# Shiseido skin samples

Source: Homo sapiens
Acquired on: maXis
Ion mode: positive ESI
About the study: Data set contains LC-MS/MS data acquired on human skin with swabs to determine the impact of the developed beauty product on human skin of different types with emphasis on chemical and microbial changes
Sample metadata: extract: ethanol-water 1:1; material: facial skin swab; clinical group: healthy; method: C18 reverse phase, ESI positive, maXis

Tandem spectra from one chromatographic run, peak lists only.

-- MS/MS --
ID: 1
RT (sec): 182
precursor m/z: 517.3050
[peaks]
{89.0585, 38};{103.0744, 96};{133.0835, 83};{147.1019, 100};{148.1038, 10};{149.1076, 8};{175.0975, 8};{177.1115, 61};{221.1403, 21};{235.1510, 9}
{283.1774, 9};{297.1886, 8};{385.2488, 12};{473.2942, 12}

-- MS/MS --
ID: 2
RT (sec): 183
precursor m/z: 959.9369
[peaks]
{375.1402, 100};{381.0733, 68};{410.3726, 70};{521.2676, 59};{619.2078, 59};{675.1003, 61};{701.6871, 60};{722.6998, 56};{756.5547, 87};{776.5480, 98}
{841.3217, 68};{889.1002, 67};{895.1627, 75};{957.9841, 68}

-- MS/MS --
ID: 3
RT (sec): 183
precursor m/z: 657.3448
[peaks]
{137.0584, 81};{195.0616, 93};{221.0131, 63};{344.1365, 63};{357.1392, 59};{367.0656, 68};{385.1291, 65};{421.7873, 71};{482.7983, 71};{484.3896, 82}
{557.2169, 63};{573.7133, 100};{583.1520, 76};{611.2647, 67}

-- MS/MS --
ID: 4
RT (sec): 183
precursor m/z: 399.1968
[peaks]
{181.0861, 38};{205.0833, 44};{211.0839, 33};{230.9459, 31};{241.0589, 34};{261.1227, 40};{284.0729, 40};{314.1185, 32};{319.0258, 37};{320.9375, 34}
{345.3142, 33};{356.1051, 51};{383.1432, 100};{393.2129, 33}

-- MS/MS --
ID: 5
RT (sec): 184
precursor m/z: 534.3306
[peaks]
{89.0582, 18};{103.0740, 24};{133.0844, 20};{134.0869, 8};{147.1014, 18};{165.1086, 4};{177.1117, 21};{178.1146, 4};{253.1630, 4};{309.1841, 5}
{327.2085, 6};{517.3229, 100};{518.3256, 25};{519.3306, 11}

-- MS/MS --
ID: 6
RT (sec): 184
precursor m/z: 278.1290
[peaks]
{99.0983, 80};{151.0387, 65};{183.0787, 97};{190.0879, 75};{206.0562, 73};{209.7997, 40};{224.9046, 82};{232.0755, 82};{234.0776, 52};{234.9455, 100}
{251.0401, 70};{251.0865, 45};{251.1033, 35};{265.1022, 61}

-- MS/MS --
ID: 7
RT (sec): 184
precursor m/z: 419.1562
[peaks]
{167.0698, 42};{205.0871, 19};{217.0892, 14};{247.0940, 14};{315.0868, 34};{316.0903, 11};{330.1111, 100};{331.1140, 24};{343.1179, 20};{351.1253, 19}
{383.1506, 47};{384.1505, 16};{401.1574, 55};{402.1631, 11}

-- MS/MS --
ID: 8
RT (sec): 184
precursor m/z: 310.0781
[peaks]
{165.0674, 22};{181.0873, 24};{206.8885, 24};{209.0140, 23};{211.0768, 34};{245.0932, 27};{247.0803, 41};{247.1094, 23};{263.0755, 27};{263.1077, 97}
{264.1097, 23};{284.1449, 25};{291.1006, 100};{292.1029, 31}

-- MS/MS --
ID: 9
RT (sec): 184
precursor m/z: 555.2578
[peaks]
{97.0273, 6};{193.0923, 6};{202.1033, 6};{283.0951, 7};{295.0716, 6};{306.0041, 6};{329.1383, 6};{376.1028, 8};{405.1949, 8};{474.1641, 6}
{495.2789, 12};{510.7143, 8};{553.0250, 9};{553.2812, 100}

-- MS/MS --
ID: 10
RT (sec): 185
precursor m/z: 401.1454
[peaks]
{133.0855, 29};{167.0692, 44};{236.0852, 16};{282.0861, 20};{308.1054, 15};{315.0901, 32};{330.1084, 42};{339.1173, 18};{351.1079, 15};{352.1350, 22}
{356.1214, 16};{371.1483, 15};{383.1521, 100};{384.1434, 29}

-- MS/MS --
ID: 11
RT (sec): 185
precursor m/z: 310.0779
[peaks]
{123.0400, 32};{147.0655, 36};{170.0761, 72};{205.1052, 32};{235.0914, 50};{237.0263, 50};{246.0574, 36};{248.0914, 36};{253.0856, 33};{263.1035, 100}
{264.1096, 32};{281.1115, 36};{291.1009, 99};{292.1051, 58}

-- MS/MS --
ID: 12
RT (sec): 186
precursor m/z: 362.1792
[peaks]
{133.0834, 63};{145.0486, 63};{163.0707, 100};{219.0372, 60};{264.0715, 54};{279.1162, 45};{284.8830, 54};{286.0123, 54};{289.1906, 52};{325.2246, 46}
{337.6639, 46};{339.4066, 49};{349.0913, 52};{352.2057, 51}

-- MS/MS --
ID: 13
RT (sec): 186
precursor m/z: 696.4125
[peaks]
{89.0576, 71};{118.0860, 47};{133.0828, 100};{177.1093, 55};{251.0423, 41};{257.9115, 39};{391.2148, 52};{393.0873, 55};{446.3850, 39};{449.1181, 46}
{576.2595, 38};{593.2018, 48};{604.9316, 49};{680.4093, 54}

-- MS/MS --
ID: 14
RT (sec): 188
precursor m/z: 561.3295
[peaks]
{89.0579, 17};{103.0740, 85};{133.0835, 64};{147.1003, 100};{148.1062, 17};{165.1130, 21};{177.1117, 47};{191.1333, 17};{221.1363, 35};{265.1669, 18}
{341.2233, 13};{342.2144, 12};{354.2168, 14};{385.2349, 10}

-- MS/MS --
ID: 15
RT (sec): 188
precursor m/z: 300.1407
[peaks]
{103.0781, 89};{123.1139, 54};{133.0850, 68};{145.0624, 51};{156.0988, 45};{158.9966, 52};{166.9278, 58};{181.0586, 45};{189.0454, 100};{223.8871, 45}
{237.0338, 44};{241.0846, 53};{260.9107, 53};{277.0957, 58}

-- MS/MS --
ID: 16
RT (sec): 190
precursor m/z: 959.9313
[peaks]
{107.0453, 70};{187.1234, 66};{281.1522, 64};{340.1248, 59};{359.1457, 61};{496.2129, 93};{498.2020, 96};{498.7002, 100};{562.1188, 54};{628.7602, 70}
{726.0786, 49};{834.8793, 59};{903.0045, 54};{957.9890, 87}

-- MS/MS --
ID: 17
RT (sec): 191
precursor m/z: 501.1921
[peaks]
{98.0587, 74};{137.0571, 78};{171.0320, 89};{178.0950, 80};{243.9460, 86};{249.1069, 75};{291.8176, 78};{343.0981, 85};{359.9484, 74};{374.9854, 75}
{431.8043, 100};{471.1479, 94};{491.2709, 95};{499.1490, 89}

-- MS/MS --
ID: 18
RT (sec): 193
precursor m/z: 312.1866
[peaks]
{89.0586, 45};{103.0735, 68};{133.0868, 100};{133.1162, 19};{142.0917, 19};{165.0649, 20};{177.1086, 50};{191.1275, 31};{211.0776, 19};{221.1460, 21}
{222.1455, 18};{239.0126, 18};{275.1196, 19};{310.2015, 20}

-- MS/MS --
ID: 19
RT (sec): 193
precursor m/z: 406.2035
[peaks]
{175.1053, 74};{177.1176, 93};{197.0647, 76};{232.9401, 74};{233.0837, 80};{244.1198, 78};{249.1032, 76};{279.9185, 71};{300.8271, 100};{323.8496, 71}
{329.8738, 95};{362.0542, 85};{373.8786, 84};{374.8505, 70}

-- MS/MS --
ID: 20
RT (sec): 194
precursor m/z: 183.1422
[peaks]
{100.0761, 31};{100.9942, 11};{101.0805, 9};{115.9649, 13};{119.0091, 11};{141.9765, 9};{154.9508, 8};{156.1367, 100};{156.1779, 7};{156.8711, 2}
{157.1400, 11};{159.9667, 13};{161.9687, 8};{167.0197, 8}

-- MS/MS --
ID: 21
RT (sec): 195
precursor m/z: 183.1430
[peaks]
{84.9582, 9};{84.9811, 8};{100.0763, 36};{115.0689, 9};{116.9706, 10};{156.1375, 100};{156.1646, 8};{157.1480, 21};{159.9634, 17};{164.9987, 8}
{166.9751, 8};{177.9792, 7};{181.0276, 8};{183.1463, 88}

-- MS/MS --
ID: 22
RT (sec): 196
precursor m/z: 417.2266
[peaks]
{89.0571, 25};{113.0609, 15};{166.0906, 30};{177.1126, 24};{188.0993, 15};{199.1270, 14};{233.0760, 100};{234.0889, 23};{239.1441, 15};{349.8766, 21}
{366.9216, 16};{366.9949, 15};{388.3432, 13};{398.0451, 21}

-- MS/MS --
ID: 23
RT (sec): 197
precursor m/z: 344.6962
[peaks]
{89.0829, 56};{103.0749, 56};{165.0478, 49};{173.1095, 46};{175.0991, 48};{181.0560, 46};{189.0460, 100};{207.0515, 55};{209.0681, 80};{221.9279, 46}
{273.0429, 45};{277.0918, 59};{279.1324, 54};{303.1876, 50}

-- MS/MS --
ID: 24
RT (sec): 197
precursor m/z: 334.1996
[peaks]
{89.0609, 72};{103.0758, 100};{147.0986, 40};{177.1140, 90};{181.0551, 58};{197.0682, 35};{233.0872, 36};{267.0706, 40};{269.9574, 41};{292.0905, 35}
{309.1929, 36};{317.0287, 44};{317.6813, 36};{317.9308, 45}

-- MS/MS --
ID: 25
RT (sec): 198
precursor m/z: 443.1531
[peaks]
{133.0825, 39};{177.0566, 26};{207.0592, 36};{233.0732, 100};{239.1573, 30};{281.8292, 40};{350.8139, 44};{377.1418, 33};{383.1501, 40};{387.4787, 28}
{425.1273, 28};{425.2406, 31};{428.7590, 28};{434.8996, 32}

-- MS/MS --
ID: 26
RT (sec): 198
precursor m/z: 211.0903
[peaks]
{105.0311, 20};{136.9632, 19};{149.0580, 100};{150.0728, 19};{191.9434, 26};{211.0930, 74}

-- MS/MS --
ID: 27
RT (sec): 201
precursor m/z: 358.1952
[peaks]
{89.0584, 21};{103.0736, 100};{133.0845, 69};{147.1001, 22};{155.1019, 21};{168.1099, 24};{216.1311, 24};{239.1472, 18};{268.0786, 18};{301.9061, 29}
{328.4030, 21};{338.8936, 21};{352.8595, 23};{358.1942, 23}

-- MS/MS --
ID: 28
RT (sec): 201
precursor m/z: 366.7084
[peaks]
{103.0739, 84};{123.0681, 34};{133.0848, 36};{166.0799, 40};{251.1247, 75};{266.1521, 53};{277.0963, 36};{283.1816, 35};{303.1154, 36};{309.1630, 100}
{344.1097, 37};{358.2069, 87};{365.1323, 51};{365.1913, 54}

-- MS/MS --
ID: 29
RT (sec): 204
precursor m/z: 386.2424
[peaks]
{101.0618, 50};{131.0653, 54};{191.1214, 62};{206.1268, 57};{213.0446, 48};{228.1230, 61};{268.1345, 49};{275.8565, 58};{315.8376, 48};{322.0444, 52}
{322.1620, 68};{328.9710, 49};{369.7271, 53};{370.8802, 100}

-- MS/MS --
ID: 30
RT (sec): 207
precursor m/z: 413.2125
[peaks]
{133.0842, 100};{146.0921, 77};{195.1073, 78};{230.9455, 84};{251.1255, 74};{332.8810, 80};{355.9425, 73};{366.8843, 64};{372.2139, 82};{392.8701, 66}
{402.7508, 73};{403.8578, 64};{405.1645, 77};{410.7211, 68}

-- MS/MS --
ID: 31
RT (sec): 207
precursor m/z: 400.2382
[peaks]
{89.0566, 51};{133.0858, 100};{147.1015, 55};{177.1122, 81};{191.1252, 37};{217.1227, 35};{221.1363, 36};{278.0759, 35};{283.1747, 34};{294.8979, 31}
{309.6937, 45};{327.1978, 31};{369.8847, 35};{378.1866, 47}

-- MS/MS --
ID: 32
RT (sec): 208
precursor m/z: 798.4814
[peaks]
{103.0750, 91};{191.0868, 82};{227.0259, 76};{267.0822, 80};{357.1045, 65};{453.3268, 73};{491.0651, 80};{501.1790, 65};{556.7546, 67};{586.3240, 71}
{682.4645, 95};{747.8824, 74};{768.6414, 100};{772.0123, 69}

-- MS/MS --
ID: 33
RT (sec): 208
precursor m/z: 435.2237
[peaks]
{89.0585, 46};{103.0743, 100};{133.0852, 74};{147.1014, 34};{166.0902, 38};{177.1137, 35};{188.0997, 27};{210.1175, 24};{221.1399, 24};{424.2496, 62}
{424.7499, 60};{432.2257, 31};{432.7307, 99};{433.2616, 27}

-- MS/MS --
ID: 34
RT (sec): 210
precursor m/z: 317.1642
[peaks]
{93.0679, 5};{107.0482, 100};{107.0713, 9};{108.0515, 15};{133.0616, 8};{144.0650, 5};{147.0798, 12};{152.0785, 4};{187.1126, 24};{187.1437, 5}
{267.9066, 4};{278.8695, 4};{281.1512, 30};{297.9064, 4}

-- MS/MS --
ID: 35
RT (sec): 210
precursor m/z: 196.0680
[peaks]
{99.9423, 5};{109.0562, 22};{140.9595, 22};{171.0451, 12};{174.9673, 18};{176.8943, 14};{176.9768, 34};{178.0667, 100};{179.0775, 20};{184.1318, 37}
{188.0912, 21}

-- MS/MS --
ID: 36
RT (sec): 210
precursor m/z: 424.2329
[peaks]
{89.0584, 100};{133.0802, 99};{147.0995, 95};{177.1162, 43};{195.1258, 43};{199.1248, 54};{212.9990, 47};{250.9918, 40};{253.1769, 51};{281.1317, 38}
{291.9432, 45};{341.9143, 40};{361.8712, 38};{392.8413, 50}

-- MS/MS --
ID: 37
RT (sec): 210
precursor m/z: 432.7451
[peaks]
{89.0583, 73};{103.0676, 47};{133.0832, 82};{147.1026, 62};{177.1132, 100};{187.1066, 61};{261.9132, 50};{273.6998, 53};{298.1781, 62};{343.1699, 44}
{370.8887, 50};{380.7222, 63};{387.1595, 44};{413.8748, 60}

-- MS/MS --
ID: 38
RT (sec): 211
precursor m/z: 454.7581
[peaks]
{89.0585, 48};{101.0580, 19};{103.0749, 100};{133.0845, 40};{147.1003, 28};{166.0898, 17};{177.1086, 32};{243.1491, 16};{277.0964, 18};{297.1857, 16}
{353.2107, 20};{443.7818, 21};{446.2623, 46};{446.7594, 17}

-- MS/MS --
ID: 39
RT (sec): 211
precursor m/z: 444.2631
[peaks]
{89.0579, 41};{103.0751, 100};{104.0781, 8};{133.0837, 65};{133.1064, 8};{147.1016, 38};{151.0805, 10};{155.1000, 10};{177.1115, 45};{191.1323, 7}
{199.1234, 18};{221.1375, 15};{243.1552, 8};{265.1672, 12}

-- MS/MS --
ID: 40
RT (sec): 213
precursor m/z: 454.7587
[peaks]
{87.0435, 57};{89.0588, 100};{103.0732, 70};{131.0490, 61};{132.0664, 68};{133.0860, 77};{147.0979, 56};{177.1138, 56};{265.0974, 58};{273.8824, 61}
{403.2442, 53};{408.1036, 54};{409.8333, 51};{446.2563, 82}

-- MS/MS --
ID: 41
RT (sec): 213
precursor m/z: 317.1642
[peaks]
{107.0494, 100};{119.0872, 34};{134.0656, 17};{147.0774, 20};{161.0909, 22};{182.1423, 32};{184.0323, 23};{187.1101, 38};{202.1094, 20};{211.0668, 26}
{224.8922, 20};{281.1520, 55};{284.0848, 24};{315.1594, 26}

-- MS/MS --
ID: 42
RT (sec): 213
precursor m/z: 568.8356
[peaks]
{87.0413, 25};{89.0610, 34};{133.0862, 100};{134.0869, 38};{177.1089, 39};{221.1405, 25};{274.9137, 29};{371.2257, 30};{469.5472, 38};{491.0556, 27}
{525.0866, 31};{533.3380, 31};{553.9300, 26};{567.3323, 35}

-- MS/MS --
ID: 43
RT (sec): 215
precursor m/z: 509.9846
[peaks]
{189.0419, 37};{207.1283, 41};{227.0235, 39};{243.0743, 40};{247.9269, 40};{293.1256, 35};{316.8379, 47};{341.9353, 38};{354.8163, 41};{434.1277, 35}
{479.2686, 44};{487.2540, 52};{498.4958, 100};{507.4969, 50}

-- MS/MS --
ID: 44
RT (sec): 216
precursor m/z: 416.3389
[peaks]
{105.0706, 69};{133.1068, 50};{139.0530, 64};{183.1136, 55};{228.1019, 54};{245.8754, 66};{273.8598, 54};{303.3623, 55};{342.0981, 53};{360.8542, 43}
{368.8779, 100};{379.1089, 56};{391.8496, 48};{398.3580, 55}

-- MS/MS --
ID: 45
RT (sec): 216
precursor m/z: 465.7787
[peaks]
{87.0416, 59};{103.0741, 85};{133.0836, 100};{155.0965, 55};{221.1089, 51};{225.0951, 51};{249.1233, 62};{272.8835, 52};{284.0248, 46};{284.8674, 53}
{351.8824, 52};{362.8632, 58};{428.8857, 52};{463.2300, 74}

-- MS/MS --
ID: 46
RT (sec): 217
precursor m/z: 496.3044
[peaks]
{103.0743, 100};{144.0394, 35};{189.0316, 27};{283.1701, 38};{284.8983, 31};{297.0817, 41};{303.1386, 26};{365.8483, 31};{416.1115, 41};{424.4706, 32}
{456.1481, 28};{490.2902, 27};{490.7928, 28};{494.2999, 44}

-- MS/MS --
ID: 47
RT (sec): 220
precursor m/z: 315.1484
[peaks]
{107.0491, 100};{109.0531, 6};{121.0658, 6};{133.0650, 62};{134.0670, 9};{149.0614, 12};{160.0475, 4};{177.0902, 23};{191.1048, 24};{205.1800, 5}
{286.0927, 5};{297.1478, 16};{297.2031, 5};{298.1683, 4}

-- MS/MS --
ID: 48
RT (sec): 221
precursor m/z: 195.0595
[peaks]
{107.0471, 100};{137.0917, 11};{138.0627, 17};{149.0105, 18};{153.0199, 6};{158.9628, 23};{158.9971, 19};{166.0112, 10};{175.9969, 13};{176.9800, 99}
{177.0523, 20};{178.9735, 8};{186.2131, 21};{191.9875, 11}

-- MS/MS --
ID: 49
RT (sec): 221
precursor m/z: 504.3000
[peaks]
{103.0751, 29};{109.0980, 26};{152.9856, 30};{177.1116, 37};{215.1301, 100};{221.9913, 32};{227.1676, 24};{229.1413, 34};{279.1511, 26};{321.9362, 36}
{411.9447, 24};{433.0211, 33};{459.1294, 31};{464.1551, 34}

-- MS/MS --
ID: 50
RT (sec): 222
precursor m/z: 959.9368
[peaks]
{233.0876, 96};{313.2042, 100};{411.1364, 70};{473.1089, 92};{531.0925, 75};{559.2396, 78};{640.6579, 70};{737.1884, 78};{746.2552, 72};{781.6078, 83}
{831.1849, 81};{921.9993, 69};{958.1149, 69};{958.3986, 72}

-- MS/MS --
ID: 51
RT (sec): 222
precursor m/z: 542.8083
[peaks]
{103.0735, 100};{133.0854, 30};{205.9855, 32};{217.0092, 30};{277.0628, 33};{328.8812, 35};{360.8745, 31};{375.6955, 32};{387.1547, 46};{395.9817, 37}
{440.3738, 32};{464.8657, 55};{499.0057, 38};{507.5075, 46}

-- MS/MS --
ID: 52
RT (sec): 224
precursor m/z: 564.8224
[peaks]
{103.0753, 100};{147.1056, 36};{232.1287, 25};{276.1545, 27};{307.0372, 28};{358.2225, 32};{369.1898, 28};{402.0898, 27};{414.3484, 26};{472.0028, 24}
{483.0092, 26};{488.4883, 29};{519.0294, 44};{529.6348, 28}

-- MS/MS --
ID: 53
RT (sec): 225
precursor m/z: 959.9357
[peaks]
{271.0985, 61};{301.1153, 64};{479.5029, 66};{513.5891, 51};{517.5870, 60};{543.6937, 80};{626.1922, 47};{687.7347, 100};{689.2136, 61};{750.1486, 68}
{798.7903, 81};{883.6879, 48};{912.5184, 64};{958.0195, 49}

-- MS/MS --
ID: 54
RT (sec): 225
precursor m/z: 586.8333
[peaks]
{103.0741, 100};{151.0741, 45};{165.0496, 43};{188.1020, 50};{233.0636, 51};{328.1243, 43};{376.1310, 54};{474.2760, 43};{478.8644, 70};{485.1611, 48}
{526.1304, 52};{531.9158, 61};{553.1857, 44};{583.8867, 59}

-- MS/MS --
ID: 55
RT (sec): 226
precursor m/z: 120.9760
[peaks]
{84.9563, 7};{102.9692, 100}

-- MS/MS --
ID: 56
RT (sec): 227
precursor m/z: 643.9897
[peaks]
{150.0668, 88};{324.1568, 93};{342.1194, 100};{379.1083, 85};{383.0916, 95};{398.0651, 73};{404.6928, 80};{419.1615, 76};{475.2138, 79};{475.8111, 82}
{492.1378, 79};{530.5686, 99};{544.7847, 97};{640.3602, 90}

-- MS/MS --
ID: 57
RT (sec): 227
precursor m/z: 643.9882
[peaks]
{181.0647, 93};{225.1151, 63};{277.1589, 65};{296.0294, 86};{300.8085, 92};{330.1021, 77};{419.8342, 67};{424.4767, 68};{489.8192, 63};{539.6771, 69}
{566.0940, 83};{581.9808, 78};{620.2117, 100};{641.3760, 68}

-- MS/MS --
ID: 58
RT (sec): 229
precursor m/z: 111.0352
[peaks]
{74.9751, 23};{77.9945, 37};{79.0186, 32};{87.0024, 45};{88.0226, 100};{97.0268, 74};{99.0135, 29};{106.9798, 10}

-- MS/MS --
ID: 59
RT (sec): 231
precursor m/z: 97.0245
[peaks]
{97.0062, 100};{97.0267, 40};{97.3348, 8}

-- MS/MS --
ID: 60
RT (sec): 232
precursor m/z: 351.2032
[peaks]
{137.0556, 56};{165.0162, 57};{187.1309, 47};{212.9172, 34};{238.8010, 39};{256.8905, 63};{281.0707, 100};{307.1827, 46};{309.1801, 35};{327.1136, 60}
{330.8940, 60};{331.8790, 36};{332.8883, 37};{349.1960, 99}

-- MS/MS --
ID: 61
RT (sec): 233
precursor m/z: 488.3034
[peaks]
{137.0564, 46};{199.1351, 89};{212.1707, 48};{215.1261, 100};{239.1557, 60};{252.8895, 51};{296.0182, 49};{305.8294, 50};{315.9063, 47};{324.8221, 42}
{431.8447, 46};{470.4613, 55};{472.7977, 51};{481.3278, 45}

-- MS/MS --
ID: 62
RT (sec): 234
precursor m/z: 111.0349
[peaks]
{77.9981, 37};{88.0222, 9};{97.0116, 42};{97.0292, 100};{99.0102, 23}

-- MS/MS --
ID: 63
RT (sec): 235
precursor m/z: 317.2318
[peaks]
{184.0751, 2};{198.1840, 100};{199.1850, 19};{237.0834, 2};{239.0782, 3};{253.0266, 2};{254.8760, 3};{261.0649, 2};{267.1526, 3};{281.1685, 3}
{290.9055, 2};{301.0728, 4};{304.9161, 4};{306.9624, 3}

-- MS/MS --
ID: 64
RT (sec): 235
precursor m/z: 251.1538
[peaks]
{109.1010, 40};{175.1059, 31};{197.0461, 31};{198.9292, 27};{209.0462, 29};{214.9239, 31};{216.0564, 29};{227.9895, 32};{234.1584, 22};{234.9500, 100}
{244.0382, 17}

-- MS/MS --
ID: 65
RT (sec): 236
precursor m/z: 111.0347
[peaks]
{97.9465, 18};{99.0136, 100};{102.0337, 74}

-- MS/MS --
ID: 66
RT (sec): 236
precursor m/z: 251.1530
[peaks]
{139.9543, 7};{186.9330, 24};{198.9299, 29};{211.1378, 38};{216.9341, 52};{232.9263, 26};{232.9716, 28};{234.9508, 100};{237.2924, 25};{245.9628, 24}

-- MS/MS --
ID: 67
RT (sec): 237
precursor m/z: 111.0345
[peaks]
{74.9310, 24};{88.0220, 100};{97.0084, 46};{99.0140, 49}

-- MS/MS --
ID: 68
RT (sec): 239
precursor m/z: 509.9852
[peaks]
{219.1118, 27};{243.0593, 22};{250.9125, 22};{254.1718, 23};{330.1634, 23};{395.4857, 37};{424.7180, 36};{453.4021, 24};{453.9455, 25};{494.2524, 25}
{498.5046, 26};{498.9933, 23};{507.4972, 100};{507.5380, 23}

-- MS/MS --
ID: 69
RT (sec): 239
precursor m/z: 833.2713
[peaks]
{205.0474, 50};{205.0854, 60};{247.9264, 38};{277.0181, 42};{439.1176, 37};{505.1262, 42};{587.8665, 41};{627.8329, 39};{710.7350, 41};{725.2234, 50}
{803.7803, 42};{808.9600, 43};{812.7039, 39};{831.2872, 100}

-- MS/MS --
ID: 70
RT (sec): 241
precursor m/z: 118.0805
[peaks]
{94.0929, 22};{100.0193, 100}

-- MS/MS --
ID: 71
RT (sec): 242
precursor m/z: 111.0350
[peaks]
{87.0017, 35};{88.0222, 100};{96.0004, 29};{99.8743, 12}

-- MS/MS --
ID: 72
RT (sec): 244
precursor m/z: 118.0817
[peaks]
{100.0214, 100}

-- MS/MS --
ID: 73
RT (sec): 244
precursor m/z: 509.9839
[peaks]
{89.0532, 47};{133.0871, 71};{177.1095, 48};{193.1440, 28};{199.1236, 31};{281.8900, 28};{392.7903, 31};{395.6993, 30};{451.1816, 29};{498.4892, 85}
{507.2932, 33};{507.5013, 100};{507.8060, 33};{508.0029, 28}

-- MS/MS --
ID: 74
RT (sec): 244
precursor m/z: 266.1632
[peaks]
{170.1766, 15};{207.1314, 66};{209.0856, 100};{212.9209, 68};{226.1053, 68};{230.9378, 65};{249.0897, 58}

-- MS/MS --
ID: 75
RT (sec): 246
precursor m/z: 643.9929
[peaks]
{133.0768, 49};{134.0867, 50};{167.0692, 81};{191.0680, 41};{203.0803, 45};{221.1342, 41};{255.9604, 44};{331.1210, 42};{417.1480, 100};{419.1546, 43}
{468.4826, 41};{508.6721, 43};{521.6694, 43};{641.0417, 44}

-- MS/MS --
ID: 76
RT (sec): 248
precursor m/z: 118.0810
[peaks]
{101.0235, 100};{103.4381, 21}

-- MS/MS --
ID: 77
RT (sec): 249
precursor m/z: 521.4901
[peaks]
{163.0691, 33};{235.1099, 32};{240.0988, 36};{378.8358, 30};{430.1890, 44};{433.6634, 35};{446.8540, 38};{474.2633, 33};{481.5855, 39};{489.4911, 34}
{498.4951, 98};{507.5009, 94};{510.0074, 38};{519.3354, 100}

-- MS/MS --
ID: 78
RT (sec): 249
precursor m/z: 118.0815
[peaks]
{82.0127, 14};{100.0211, 12};{100.9970, 13};{118.0851, 100}

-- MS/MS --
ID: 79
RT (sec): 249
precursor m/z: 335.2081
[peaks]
{151.1114, 82};{167.0685, 21};{198.8845, 99};{213.0777, 84};{229.0814, 32};{266.9395, 100};{290.8947, 94};{298.1902, 85};{317.3110, 84};{325.1246, 84}
{332.8364, 25};{333.1693, 99};{333.2013, 47}

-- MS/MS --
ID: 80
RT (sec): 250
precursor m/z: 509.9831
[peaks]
{89.0611, 81};{167.0667, 64};{187.1082, 40};{265.1676, 40};{343.7111, 39};{405.7102, 43};{414.7526, 40};{451.4839, 52};{453.9438, 43};{474.1219, 44}
{498.4999, 95};{498.9954, 55};{503.4251, 54};{507.4897, 100}

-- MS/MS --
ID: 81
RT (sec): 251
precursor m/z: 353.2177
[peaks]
{98.1033, 60};{157.0804, 60};{183.0983, 73};{232.1047, 42};{259.1155, 37};{261.9282, 53};{312.2158, 54};{322.3943, 56};{331.1527, 35};{333.0532, 30}
{333.1425, 81};{334.9088, 92};{341.9154, 65};{351.2103, 100}

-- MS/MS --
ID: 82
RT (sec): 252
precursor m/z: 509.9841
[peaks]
{95.0107, 15};{133.0908, 20};{146.0869, 25};{199.1272, 13};{247.0829, 16};{292.1296, 15};{301.0056, 17};{321.0967, 19};{321.9283, 14};{386.4717, 14}
{404.4892, 15};{485.6802, 18};{498.5001, 32};{507.4970, 100}

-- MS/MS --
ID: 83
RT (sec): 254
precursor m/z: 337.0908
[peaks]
{104.1045, 28};{152.0673, 30};{153.0533, 42};{181.1206, 31};{237.1108, 27};{243.8612, 49};{248.0990, 38};{272.8994, 38};{279.1627, 36};{297.1486, 65}
{305.8761, 37};{308.9059, 49};{310.8956, 22};{335.2234, 100}

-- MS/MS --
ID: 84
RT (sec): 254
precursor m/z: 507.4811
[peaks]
{146.0668, 48};{177.1143, 27};{207.1340, 29};{208.0818, 27};{245.0580, 33};{288.0940, 28};{328.1253, 27};{330.3868, 30};{447.8219, 39};{451.4871, 26}
{478.4505, 33};{487.3164, 29};{498.4896, 100};{502.4120, 30}

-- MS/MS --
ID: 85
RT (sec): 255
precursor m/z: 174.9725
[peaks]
{130.0393, 100};{156.9754, 71};{157.9981, 68}

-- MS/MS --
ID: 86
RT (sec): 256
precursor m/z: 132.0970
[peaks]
{86.0955, 100};{113.9586, 20};{132.0967, 21}

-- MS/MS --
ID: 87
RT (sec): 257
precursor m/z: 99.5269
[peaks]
{79.0177, 38};{88.0217, 100};{91.9785, 17}

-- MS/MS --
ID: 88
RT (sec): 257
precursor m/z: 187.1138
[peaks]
{148.9697, 13};{151.0719, 15};{170.9651, 19};{187.1177, 100}

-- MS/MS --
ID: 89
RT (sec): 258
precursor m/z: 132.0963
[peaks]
{78.0033, 100};{86.1039, 13};{113.9617, 29}

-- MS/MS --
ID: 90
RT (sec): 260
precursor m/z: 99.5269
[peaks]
{79.0182, 100};{88.0215, 83};{91.0234, 79};{96.0098, 72};{97.0254, 84}

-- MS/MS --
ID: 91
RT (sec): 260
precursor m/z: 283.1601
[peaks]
{107.0487, 100};{126.0874, 11};{147.0714, 12};{161.0916, 13};{181.1149, 8};{189.1328, 33};{204.9512, 20};{219.1395, 17};{225.1809, 10};{254.1479, 17}
{265.1592, 21};{265.9947, 10};{272.9429, 11};{281.1866, 16}
